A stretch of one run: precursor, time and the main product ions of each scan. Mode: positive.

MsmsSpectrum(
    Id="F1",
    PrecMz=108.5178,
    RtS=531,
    peakList={87.5591: 77, 97.9929: 76, 99.5101: 66, 108.5198: 100}
)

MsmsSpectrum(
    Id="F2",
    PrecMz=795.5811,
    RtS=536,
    peakList={125.0970: 16, 171.1367: 100, 199.1709: 12, 199.1990: 14, 211.0450: 17, 221.1381: 14, 227.1996: 18, 233.1213: 15, 255.2312: 42, 281.8745: 14, 284.8082: 17, 309.2709: 20, 310.3031: 14, 342.7678: 12, 343.2870: 17, 410.7550: 13, 425.2687: 17, 449.3663: 15, 456.2744: 20, 547.6320: 12, 603.3564: 15, 629.6393: 11, 702.6454: 17, 729.5048: 11, 737.4937: 13, 759.4548: 22, 763.0475: 12, 776.5634: 14, 776.6384: 14, 777.9964: 20, 778.5953: 17, 782.7168: 12, 791.5165: 24, 792.5157: 24, 793.5132: 33, 793.5651: 18}
)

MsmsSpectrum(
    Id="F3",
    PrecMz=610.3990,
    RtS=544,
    peakList={120.9257: 21, 133.0831: 18, 162.9083: 24, 184.8871: 24, 190.9092: 24, 199.1684: 24, 206.8756: 23, 208.9078: 23, 216.9224: 18, 227.2025: 28, 255.2449: 30, 308.8240: 19, 318.2329: 22, 344.7809: 17, 359.1880: 18, 371.2346: 27, 381.1128: 18, 383.4138: 19, 388.8515: 16, 412.1872: 18, 421.2413: 26, 430.2444: 22, 437.2372: 15, 441.3122: 18, 442.3025: 15, 472.8136: 24, 510.3065: 25, 552.8931: 16, 563.5551: 21, 593.4514: 18, 602.7130: 16, 607.9179: 100, 608.4200: 32, 608.5839: 15, 608.7016: 23, 610.3965: 29}
)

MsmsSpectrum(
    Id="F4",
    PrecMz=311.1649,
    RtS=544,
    peakList={99.1180: 23, 108.0571: 31, 125.0928: 27, 135.0435: 71, 135.9328: 10, 147.0424: 15, 161.1003: 48, 162.9032: 35, 163.1012: 14, 177.0556: 37, 183.2095: 32, 203.0363: 14, 203.1071: 22, 226.9467: 16, 237.0904: 22, 251.9101: 18, 255.1038: 28, 259.8696: 29, 268.0278: 17, 297.0636: 29, 309.1735: 16, 311.1688: 100}
)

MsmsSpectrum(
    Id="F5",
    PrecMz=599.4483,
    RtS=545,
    peakList={91.0762: 3, 120.9868: 6, 171.1342: 5, 184.8923: 4, 190.9035: 4, 208.9105: 6, 222.9066: 4, 228.2031: 3, 255.2337: 4, 255.2560: 4, 283.2572: 4, 284.8178: 5, 288.1505: 4, 343.3277: 4, 425.2853: 4, 430.9040: 4, 434.8250: 4, 435.3474: 4, 451.7380: 4, 464.7470: 3, 486.6943: 4, 496.3863: 3, 505.2797: 4, 511.7080: 3, 543.1707: 3, 545.2762: 4, 553.9589: 4, 558.0323: 3, 573.0470: 3, 585.1070: 5, 588.3670: 4, 592.4487: 3, 596.4814: 3, 597.3509: 4, 597.4326: 100, 599.4482: 72}
)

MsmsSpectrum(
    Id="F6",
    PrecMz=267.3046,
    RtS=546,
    peakList={85.1002: 100, 86.1142: 38, 99.1199: 35, 113.1316: 37, 127.1478: 42, 137.1406: 45, 155.1842: 45, 155.9678: 36, 170.1991: 32, 208.8961: 32, 209.1202: 28, 226.0130: 35, 249.0592: 32}
)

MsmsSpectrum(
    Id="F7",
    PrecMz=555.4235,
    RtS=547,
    peakList={107.0673: 32, 107.9647: 35, 139.1125: 81, 184.1900: 38, 190.9035: 44, 199.1671: 42, 200.1710: 40, 207.1671: 25, 211.2068: 31, 227.2008: 100, 228.1309: 41, 228.2027: 43, 238.9087: 36, 255.2318: 52, 284.2632: 28, 284.8130: 28, 314.2659: 31, 319.8801: 33, 327.1997: 35, 342.7605: 35, 352.9006: 31, 373.9932: 44, 417.1335: 26, 429.2424: 31, 441.2780: 31, 462.9443: 47, 486.7687: 27, 508.7262: 36, 512.5987: 26, 526.6100: 46, 535.5573: 27, 553.4041: 57, 555.4218: 96}
)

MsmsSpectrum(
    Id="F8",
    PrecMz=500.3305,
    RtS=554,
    peakList={107.9660: 21, 162.9029: 13, 168.0391: 18, 171.1366: 12, 183.1715: 17, 184.1738: 24, 199.1744: 21, 200.1793: 12, 226.9512: 23, 227.1991: 72, 227.2429: 17, 255.2335: 23, 256.2381: 16, 260.8603: 12, 279.1773: 18, 284.8108: 18, 285.8131: 12, 287.2230: 19, 287.7118: 16, 304.0731: 15, 320.8656: 12, 333.1779: 14, 395.2194: 15, 484.3066: 19, 484.3722: 22, 485.8127: 17, 497.2321: 14, 500.3338: 100}
)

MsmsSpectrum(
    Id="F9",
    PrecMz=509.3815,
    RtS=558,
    peakList={150.0587: 5, 166.9238: 6, 170.9962: 5, 181.9494: 6, 184.8868: 6, 203.9633: 4, 208.9161: 7, 216.9212: 7, 217.0128: 4, 239.1546: 7, 242.8425: 7, 255.2431: 4, 272.8560: 8, 284.8125: 5, 306.9016: 3, 322.9201: 4, 323.0487: 7, 381.7917: 6, 382.8100: 4, 425.4081: 5, 426.7910: 3, 439.7747: 5, 442.8706: 4, 444.7971: 5, 447.8420: 3, 465.3737: 7, 465.7759: 5, 466.1707: 6, 469.3911: 4, 470.5202: 7, 488.8146: 5, 489.8097: 10, 494.4081: 6, 501.3190: 4, 502.9583: 2, 509.3807: 100}
)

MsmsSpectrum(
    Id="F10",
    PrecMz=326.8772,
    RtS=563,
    peakList={90.9761: 100, 107.9701: 55, 139.0749: 57, 158.9649: 39, 159.1141: 28, 159.9678: 44, 163.0780: 9, 185.8990: 48, 190.0226: 27, 220.8690: 41, 235.0464: 19, 235.8945: 50, 239.9082: 30, 243.8936: 35, 246.9051: 41, 254.9095: 31, 256.8876: 31, 261.9015: 27, 262.8934: 48, 263.8923: 48, 268.9620: 35, 279.9018: 26, 280.9138: 39, 281.8976: 75, 282.8262: 44, 302.9197: 38, 302.9647: 38, 325.2281: 30}
)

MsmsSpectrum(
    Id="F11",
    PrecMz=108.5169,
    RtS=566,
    peakList={75.1025: 14, 90.9718: 100}
)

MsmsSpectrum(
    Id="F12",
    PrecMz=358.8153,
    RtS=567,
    peakList={80.9491: 33, 110.0561: 31, 178.0951: 26, 179.0993: 21, 181.9493: 39, 185.8936: 35, 188.9745: 41, 190.8999: 100, 228.1728: 49, 242.8393: 39, 258.2468: 4, 295.8649: 27, 297.2857: 31, 315.0273: 20, 320.8655: 26, 321.1148: 15, 324.8125: 32, 338.3067: 26, 344.1603: 26, 357.1296: 34, 357.2870: 27}
)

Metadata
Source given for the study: Homo sapiens
Instrument: maXis
Material: personal beauty product
Method: UPLC-Q-TOF maXis positive mode
Dataset: Personal Beauty products used during T0 and T7-T9
MassIVE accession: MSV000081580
